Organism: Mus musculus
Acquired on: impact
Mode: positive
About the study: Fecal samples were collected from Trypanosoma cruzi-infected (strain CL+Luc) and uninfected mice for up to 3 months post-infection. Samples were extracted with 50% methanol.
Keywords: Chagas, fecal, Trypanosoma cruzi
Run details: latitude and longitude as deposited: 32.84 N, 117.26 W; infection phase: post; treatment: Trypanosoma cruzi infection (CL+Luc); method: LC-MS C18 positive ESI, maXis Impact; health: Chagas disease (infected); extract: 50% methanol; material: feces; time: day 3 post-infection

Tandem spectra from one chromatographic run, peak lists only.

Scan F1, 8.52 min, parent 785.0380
strong (>30%): 117.0956 175.1368 781.5244 233.1776 781.0223 99.0855 389.2572
medium (5-30%): 157.1097 681.4034 782.0255 157.1244 739.4528 447.2968 115.0808 186.1290 103.0449 507.2811 108.0910 313.2052 87.0502 505.3340 565.3217

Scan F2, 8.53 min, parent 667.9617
strong (>30%): 665.0995 665.4324 664.7691 664.4537 664.9543 117.0968
medium (5-30%): 665.7645 666.1027 447.2950 641.4338 175.1383 186.1272 233.1742 99.0868 157.1085 610.4124 389.2469 563.3633 621.3821 389.2149 563.3374 610.0748

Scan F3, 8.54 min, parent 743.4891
strong (>30%): 743.4872
medium (5-30%): 117.0955 175.1377 233.1788
weak (<5%): 186.1277 389.2531 447.2942 157.1077 157.1277 709.4323 505.3344 103.0446 419.2303 651.3983 477.2690 331.2115 535.3112 593.3511 313.1996 361.1876 115.0813 99.0854

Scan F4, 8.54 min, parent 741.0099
strong (>30%): 117.0964 175.1369 233.1788 157.1260 157.1093 186.1266 447.2950
medium (5-30%): 99.0868 389.2522 651.3896 419.2288 477.2672 505.3382 709.4354 115.0817 361.1882 313.1993 87.0485 737.4932 535.3183 215.1512 371.2450

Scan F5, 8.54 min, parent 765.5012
strong (>30%): 765.5001
medium (5-30%): 117.0957 175.1379
weak (<5%): 389.2557 753.4613 186.1277 157.1075 695.4239 521.2907 447.2918 233.1784 637.3743 405.2090 347.1704 157.1261 103.0426 331.2114 87.0507 99.0860 579.3394 313.1993 463.2532

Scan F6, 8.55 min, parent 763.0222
strong (>30%): 117.0962 175.1376 233.1785 759.5146 157.1255 579.3381 99.0865
medium (5-30%): 389.2493 186.1288 695.4216 753.4537 447.2967 463.2519 505.3337 637.3737 103.0442 563.3725 521.2908 115.0811 313.2021 760.0039 87.0504

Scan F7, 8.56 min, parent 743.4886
strong (>30%): 743.4883
medium (5-30%): 117.0954
weak (<5%): 389.2550 157.1084 175.1366 447.2965 233.1785 651.3931 505.3371 186.1275 709.4365 103.0451 157.1270 419.2281 477.2697 99.0864 535.3135 215.1488 621.4109 563.3750 313.2056 593.3510

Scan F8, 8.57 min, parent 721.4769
strong (>30%): 721.4744
medium (5-30%): 117.0965
weak (<5%): 389.2516 175.1379 665.4050 233.1814 103.0439 375.2016 607.3638 718.4655 157.1271 491.2873 115.0814 157.1089 549.3289 186.1274 87.0509 433.2441 505.3358 99.0847 447.3003 692.4719

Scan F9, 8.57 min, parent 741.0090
strong (>30%): 117.0957 175.1376 737.4919 389.2530 233.1777 447.2978
medium (5-30%): 186.1287 651.3979 505.3363 157.1260 709.4340 99.0860 438.2890 205.1108 255.1601 103.0445 535.3130 108.0911 147.0713 87.0489 679.4598 313.2001

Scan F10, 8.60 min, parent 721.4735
strong (>30%): 721.4731
medium (5-30%): 175.1373 117.0956
weak (<5%): 99.0856 447.2943 233.1764 389.2529 157.1257 103.0452 331.2127 665.4093 505.3365 186.1279 157.1088 718.4526 607.3624 375.2061 491.2839 313.2023 115.0806 549.3186 255.1610

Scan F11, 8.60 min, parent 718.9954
strong (>30%): 117.0955 175.1380 233.1811 715.4787 607.3668
medium (5-30%): 99.0868 186.1311 665.4103 491.2867 447.2919 433.2469 103.0446 549.3245 505.3461 115.0803 715.9729 331.2141 658.7693 375.2024 389.2553 692.9778 87.0496

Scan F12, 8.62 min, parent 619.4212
strong (>30%): 117.0963 389.2531 505.3374 175.1377 313.2004 233.1780 133.0921 177.1166 539.3073 563.3771 115.0811 447.2909 481.2658 89.0664 144.0821 99.0852
medium (5-30%): 87.0501 597.3461 371.2375 157.1267 448.3034 542.3322

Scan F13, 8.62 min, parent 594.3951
strong (>30%): 591.3855 591.7193 592.0541 175.1361
medium (5-30%): 592.3872 447.2922 389.2511 407.1891 563.3743 313.2037 117.0972 505.3328 331.2119 157.1256 437.2372 103.0424 89.0650 581.3085 476.2871 389.2180 591.0401 177.1147

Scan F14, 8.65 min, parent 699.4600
strong (>30%): 699.4592
medium (5-30%): 117.0957
weak (<5%): 447.2917 175.1372 389.2562 447.2585 679.4258 505.3027 117.0615 233.1785 389.2177 99.0849 331.2094 186.1269 563.3492 157.1071 670.4595 621.3860 313.2010 133.0907 670.9590 697.0828

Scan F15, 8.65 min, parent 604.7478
strong (>30%): 117.0953 447.2953 369.3523 437.2403 389.2558 495.2789 313.2013 175.1372 563.3830 133.0901 505.3334 331.2129 578.3600 115.0803 233.1794 99.0866 433.2689 553.3218
medium (5-30%): 601.3880 549.3481 177.1181 221.1493

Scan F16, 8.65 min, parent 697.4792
strong (>30%): 117.0951 175.1380 447.2644 233.1779 563.3464 505.3373 117.0597 389.2466 389.2216 133.0886 99.0865 670.4600 115.0812 177.1165 621.3990 670.9595 157.1243
medium (5-30%): 695.4150 679.4232 505.3026 371.2383 186.1288

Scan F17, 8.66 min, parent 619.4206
strong (>30%): 117.0962 175.1374 319.2247 321.2441 389.2533 539.3016 617.4662 313.1967 481.2651 616.0681 447.2949 505.3383 99.0867
medium (5-30%): 133.0909 484.2891 87.0502 331.2114 616.4044 455.2797 233.1800 571.3604 617.3853

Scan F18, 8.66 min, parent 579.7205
strong (>30%): 577.0485 576.7136 577.3825
medium (5-30%): 117.0964 577.7127 447.2950 389.2532 577.2789 313.2026 175.1384 505.3339 331.2142 363.1667 451.2530 576.3633 541.8305 563.3760 133.0928 421.2024 541.3222 89.0648 103.0434

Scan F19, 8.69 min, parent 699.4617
strong (>30%): 699.4624
medium (5-30%): 117.0967 175.1372
weak (<5%): 389.2527 389.2233 670.4573 447.2543 563.3503 505.3405 233.1790 186.1291 447.2939 621.3981 313.2029 505.2962 639.4319 670.9669 679.4289 133.0910 117.0609 99.0867 157.1268

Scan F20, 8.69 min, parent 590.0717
strong (>30%): 117.0964 389.2549 313.2037 505.3359 447.2948 175.1373 133.0910 567.3359 331.2118 390.2538 563.3837 371.2440 587.5516 393.2109 99.0869 115.0783 411.2516
medium (5-30%): 440.2710 509.2929 527.3290 448.2994 498.3155

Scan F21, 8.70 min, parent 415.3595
strong (>30%): 151.0802
medium (5-30%): 191.1112 152.0833 177.0970
weak (<5%): 205.1258 123.0845 192.1137 165.0957

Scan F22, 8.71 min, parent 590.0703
strong (>30%): 389.2542 447.2940 505.3371 117.0964 175.1380 393.2108 563.3798 527.3301 587.5497 115.0801
medium (5-30%): 411.2465 313.2036 331.2111 448.2954 567.3359 429.2841 177.1165 371.2390 498.3133 587.0513 133.0907 157.1062

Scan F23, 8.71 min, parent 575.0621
strong (>30%): 389.2532 505.3301 447.2919 175.1364 117.0970 133.0905 563.3873 349.1869 313.2019 523.3149 331.2060 233.1808
medium (5-30%): 573.3683 87.0515 418.2630 506.3399 572.3729 465.2694 573.4182 476.2982 572.0336 99.0864

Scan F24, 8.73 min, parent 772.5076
strong (>30%): 772.5085
medium (5-30%): 117.0962 175.1370
weak (<5%): 389.2541 186.1272 447.2956 233.1786 593.3558 709.4391 767.4772 535.3062 157.1101 651.3926 477.2678 99.0857 215.1510 103.0443 505.3343 419.2294 115.0807 313.2029 710.4335

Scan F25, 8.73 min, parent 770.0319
strong (>30%): 117.0962 175.1370 233.1781 157.1096 767.4790 157.1253 389.2534 447.2979
medium (5-30%): 709.4372 651.3954 108.0909 419.2271 593.3488 186.1283 313.2055 103.0443 99.0849 477.2673 331.2228 371.2426 115.0801 710.4337

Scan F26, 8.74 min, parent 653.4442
strong (>30%): 117.0953 175.1352 133.0904 389.2509 447.2939 99.0853 595.7323 313.1981 650.0797 177.1174 505.3335 650.4111
medium (5-30%): 539.2689 621.4134 641.3712 433.2617 521.3352 115.0795 609.3906 595.3936 89.0649 349.1857

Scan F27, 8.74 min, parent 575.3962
strong (>30%): 175.1381 447.2883 389.2475 505.3352 313.2014 563.3779 331.2115 349.1841 117.0948 523.3098 133.0916 418.2534 157.1270 99.0846 115.0796 233.1763 372.2465 573.4310 572.0372 545.3638
medium (5-30%): 363.1644 177.1176

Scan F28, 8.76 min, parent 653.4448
strong (>30%): 117.0950 175.1361 447.2971 389.2548 641.3724 583.3302 89.0651 233.1773 177.1163 563.3816
medium (5-30%): 313.2043 505.3390 186.1271 108.0923 650.4248 166.0935 103.0453 87.0504 331.2105 133.0905 477.2903 118.0992

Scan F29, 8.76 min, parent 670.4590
strong (>30%): 670.4573
medium (5-30%): 117.0960 389.2520 447.2956 563.3829 175.1364 505.3368 186.1280
weak (<5%): 331.2124 610.0737 233.1802 621.4141 627.3601 668.7487 157.1095 610.4109 668.0760 157.1267 313.2020 371.2455 610.7393 506.3398

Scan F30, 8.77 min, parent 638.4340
strong (>30%): 117.0961 389.2534 133.0903 505.3337 175.1374 447.2939 115.0804 233.1781 99.0857 563.3734 87.0497 371.2422 635.4091 313.2033
medium (5-30%): 597.3508 89.0649 463.2904 157.1252 144.0844 621.4183 405.2457 549.3634

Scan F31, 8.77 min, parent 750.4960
strong (>30%): 750.4955
medium (5-30%): 747.8201 747.4843 748.1531 117.0951 748.4922 175.1374
weak (<5%): 723.4475 433.2424 233.1778 389.2495 665.4048 331.2095 447.2978 186.1289 375.1988 748.8256 607.3709 505.3416 491.2835 103.0445 115.0789

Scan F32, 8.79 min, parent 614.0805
strong (>30%): 611.0702 610.7337 611.4044 117.0954 611.7411
medium (5-30%): 389.2513 175.1383 505.3337 447.2961 563.3672 612.0692 447.2565 115.0800 407.1925 331.2085 581.3243 418.2396 133.0893 103.0441 108.0902 534.3253 371.2353

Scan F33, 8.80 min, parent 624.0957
strong (>30%): 622.0306 117.0960 389.2514 447.2948 175.1381 133.0909 157.1276 621.4138 177.1156 505.3371 611.3625 99.0858
medium (5-30%): 331.2161 563.3775 115.0810 448.3022 233.1769 313.2013 437.2385 462.2851 89.0646 553.3174

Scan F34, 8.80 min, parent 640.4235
strong (>30%): 640.4197
medium (5-30%): 117.0958 447.2949 389.2535 505.3346 175.1369 563.3783 133.0906 313.2016 597.3451 331.2132 157.1257 233.1783
weak (<5%): 481.2655 99.0857 513.3188 621.4270 539.3090 448.2940 506.3448 637.7325 637.3976

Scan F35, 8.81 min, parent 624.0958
strong (>30%): 117.0954 447.2932 622.0294 389.2539 175.1371 611.3615 505.3370 621.4165 157.1265 563.3778 233.1781 313.2025 331.2104 437.2391 99.0862 133.0911
medium (5-30%): 553.3205 89.0667 520.3300 115.0794 621.0725 433.2669

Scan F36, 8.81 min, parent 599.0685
strong (>30%): 596.0615 596.3936 596.7272 117.0956 597.0673 447.2950
medium (5-30%): 389.2547 175.1373 505.3364 563.3764 363.1643 313.2025 595.3339 371.2374 597.3976 87.0507 595.7092 103.0435 454.2721 177.1148 133.0916 331.2161

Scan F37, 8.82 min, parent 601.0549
strong (>30%): 601.0555
medium (5-30%): 117.0961 447.2955 389.2518 505.3372 363.1671 331.2137 175.1353 595.3316 157.1270 313.2038 99.0848 371.2428 483.2913 157.1085 133.0897 563.3759 177.1175 103.0428 396.2327 89.0652 506.3393

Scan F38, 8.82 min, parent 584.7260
strong (>30%): 582.3670 582.8723 581.7144 117.0967 447.2954 389.2526 581.3802 505.3343
medium (5-30%): 175.1371 435.2198 331.2091 103.0438 313.2020 461.2687 582.0486 371.2393 319.1383 493.2623 299.1422 377.1783 157.1277 432.2578

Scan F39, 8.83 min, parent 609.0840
strong (>30%): 117.0962 389.2530 447.2966 175.1367 505.3381 133.0900 371.2426 563.3846 233.1781 99.0858 393.2137 451.2529 331.2097 115.0805 87.0501 567.3389 313.2019
medium (5-30%): 144.0830 448.2977 157.1294 606.3912 606.7330

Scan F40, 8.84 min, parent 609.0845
strong (>30%): 447.2973 117.0958 389.2524 175.1374 505.3396 133.0907 115.0810 567.3339 331.2140 313.1986 563.3793 509.2923 157.1271 371.2342
medium (5-30%): 99.0854 177.1150 87.0501 382.2310 498.3103 506.3394 393.2115 390.2580

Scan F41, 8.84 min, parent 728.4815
strong (>30%): 728.4822
medium (5-30%): 117.0961 175.1384
weak (<5%): 447.2870 87.0498 186.1286 505.3379 233.1788 621.4107 389.2525 306.2832 99.0847 389.2203 563.3427 679.4331 157.1080 313.2019 563.3774 703.7936 505.3008 117.0597 157.1264

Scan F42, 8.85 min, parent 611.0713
strong (>30%): 611.0696
medium (5-30%): 389.2538 117.0958 505.3360 447.2935 175.1373 133.0905 331.2123 177.1170 313.2043 393.2152 527.3296 440.2667 608.3755
weak (<5%): 411.2514 567.3378 451.2509 608.0469 563.3734 429.2832 390.2531 609.0342

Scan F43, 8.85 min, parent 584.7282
strong (>30%): 581.7178 581.3826 582.3676 582.0500 447.2953 582.8698
medium (5-30%): 389.2531 117.0963 505.3322 563.3806 331.2100 175.1373 115.0796 371.2435 233.1803 157.1287 299.1384 133.0897 313.1972 448.2920 377.1831 435.2253

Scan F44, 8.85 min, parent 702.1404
strong (>30%): 699.4721 117.0958 699.9742 89.0658 175.1380 133.0915 700.4827 87.0504
medium (5-30%): 144.0815 157.1275 166.0948 115.0799 177.1171 644.4337 99.0862 667.4183 393.2128 447.2847 389.2544 188.1080 579.3743 669.4080

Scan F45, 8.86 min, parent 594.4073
strong (>30%): 117.0960 447.2939 389.2509 175.1380 505.3322 563.3761 313.2010 349.1833 331.2070
medium (5-30%): 581.3516 177.1170 157.1274 233.1756 418.2598 506.3373 157.1059 133.0886 523.3113 591.3723 371.2450 89.0667 99.0852

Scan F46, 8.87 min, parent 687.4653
strong (>30%): 117.0962 175.1373 133.0917 157.1287 177.1172 99.0856 629.4238 89.0643 115.0799 629.7547 681.4407 623.3969 233.1783 349.1853 563.3857 680.0833 667.4292 651.4330
medium (5-30%): 389.2527 579.3694 685.4265 439.2812

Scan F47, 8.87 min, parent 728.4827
strong (>30%): 728.4821
medium (5-30%): 117.0960 175.1372 186.1286 447.2961 563.3519 389.2540
weak (<5%): 679.4162 447.2574 505.3354 157.1259 99.0867 389.2185 313.1989 306.2807 215.1489 331.2122 115.0803 233.1773 703.7897 699.4872 108.0906

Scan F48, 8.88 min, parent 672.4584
strong (>30%): 670.4585
medium (5-30%): 669.4477 669.9506 117.0965 175.1384 144.0824 89.0657 177.1166 133.0905 115.0810 87.0501 505.3394 389.2493 233.1775
weak (<5%): 447.2908 653.4122 637.4139 615.0791 593.3839 313.2030 669.7760 477.3060

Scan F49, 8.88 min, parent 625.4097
strong (>30%): 625.4095
medium (5-30%): 117.0968 447.2929 622.0270 389.2546 175.1387 623.7188 133.0904 621.4176 437.2360 611.3600 553.3200 623.3948 157.1296 404.2408 505.3348 87.0500 563.3778 622.4110 144.0822 520.3209 495.2808

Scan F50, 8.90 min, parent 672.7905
strong (>30%): 670.4570 670.9589
medium (5-30%): 669.4408 117.0962 133.0908 669.9540 115.0806 175.1367 669.7642 177.1173 615.0819 389.2519 144.0818 563.3762 87.0500 89.0659 233.1779 157.1267 505.3299 639.3900 614.7483 565.3555

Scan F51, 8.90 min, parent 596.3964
strong (>30%): 596.3941
medium (5-30%): 447.2888 389.2494 505.3336 117.0955 175.1378 133.0918 331.2113 349.1834 563.3748 581.3550 418.2602 87.0491 429.2819 465.2714 371.2416 407.2254
weak (<5%): 313.2017 448.2980 177.1184 582.3531 593.3819

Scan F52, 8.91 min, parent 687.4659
strong (>30%): 117.0962 175.1369 505.3391 447.2929 389.2546 629.7527 563.3839 233.1798 684.4418 133.0909 157.1262 685.4008 621.4173
medium (5-30%): 115.0801 629.4124 99.0860 313.2006 177.1161 679.4578 331.2080 87.0505 89.0663

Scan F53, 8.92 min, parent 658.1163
strong (>30%): 117.0952 175.1375 133.0911 447.2964 389.2543 563.3803 115.0808 177.1170 99.0859 655.4321 89.0645 621.4205 233.1781 653.4086 655.0973
medium (5-30%): 157.1271 313.2036 505.3355 405.2472 477.3098 549.3575 87.0508

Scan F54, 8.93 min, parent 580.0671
strong (>30%): 447.2976 117.0963 299.1404 389.2531 175.1382 313.2021 133.0909 505.3394 563.3820
medium (5-30%): 233.1780 331.2117 87.0488 537.3220 81.0365 396.2410 429.2793 576.7003 483.3035 99.0860 390.2600 387.2344 305.1572

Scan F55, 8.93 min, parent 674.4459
strong (>30%): 674.4429
medium (5-30%): 117.0958 670.9590 671.4540 447.2969 389.2502 563.3777 175.1360 505.3334 89.0649 157.1273 233.1805 87.0504 177.1170 672.7471 99.0877 186.1275 331.2136 133.0893
weak (<5%): 671.9631 672.4224 672.0925

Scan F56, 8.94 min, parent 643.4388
strong (>30%): 117.0958 133.0910 640.4258 233.1764 175.1368 115.0797 447.2874 505.3379 389.2484 641.4391 177.1172 640.0786
medium (5-30%): 451.2167 89.0669 103.0460 313.1982 349.1850 157.1276 87.0490 563.3757 99.0870 637.4119

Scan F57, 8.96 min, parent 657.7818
strong (>30%): 117.0963 175.1374 133.0902 505.3369 389.2526 655.3936 447.2940 233.1767 563.3730 115.0810 89.0645 654.7609 621.4190 177.1159 99.0870 313.2013 539.3119 87.0500 597.3483 654.4213 157.1268
medium (5-30%): 331.2108

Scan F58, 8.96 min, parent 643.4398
strong (>30%): 117.0962 133.0902 175.1370 389.2528 447.2927 233.1777 505.3426 99.0856 313.2031 115.0804 563.3810
medium (5-30%): 177.1179 640.4202 87.0499 411.2293 491.3221 641.4236 607.3956 621.4188 319.1768 640.9227 611.3569

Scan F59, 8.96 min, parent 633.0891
strong (>30%): 630.4149 630.0823 630.7516
medium (5-30%): 631.0829 117.0955 389.2529 631.4149 447.2898 629.7406 175.1372 407.1922 505.3370 581.3166 563.3790 331.2094 157.1273 621.4243 177.1176 133.0906 233.1782 115.0798 99.0841

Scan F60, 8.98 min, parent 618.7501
strong (>30%): 615.7396 615.4052 616.0758 117.0962 616.4058
medium (5-30%): 389.2559 447.2936 505.3386 363.1651 175.1353 313.2030 563.3799 448.3017 133.0909 371.2411 157.1282 233.1777 421.2072 115.0807 595.3325 396.2312 541.3297

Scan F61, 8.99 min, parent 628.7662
strong (>30%): 117.0959 175.1362 625.3961 389.2509 447.2946 115.0799 133.0907 233.1803 505.3337 563.3749 177.1174 89.0651
medium (5-30%): 157.1258 331.2104 87.0500 371.2398 99.0857 405.2473 621.4119 625.7379 433.2762 393.2101

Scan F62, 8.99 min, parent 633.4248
strong (>30%): 630.4160 630.0818 630.7512
medium (5-30%): 631.0865 117.0958 447.2947 175.1375 505.3361 389.2526 631.4177 133.0911
weak (<5%): 563.3770 233.1785 99.0858 115.0807 407.1901 87.0489 157.1278 371.2437 621.4208 313.2034 177.1194

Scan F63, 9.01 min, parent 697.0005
strong (>30%): 117.0963 693.7910 175.1370 694.1240 447.2931 693.4547 505.3339 389.2527 563.3783 621.4216 233.1792 115.0796 694.4601 99.0856 157.1265 679.4581
medium (5-30%): 313.2011 186.1278 157.1088 371.2423 133.0908 448.2944
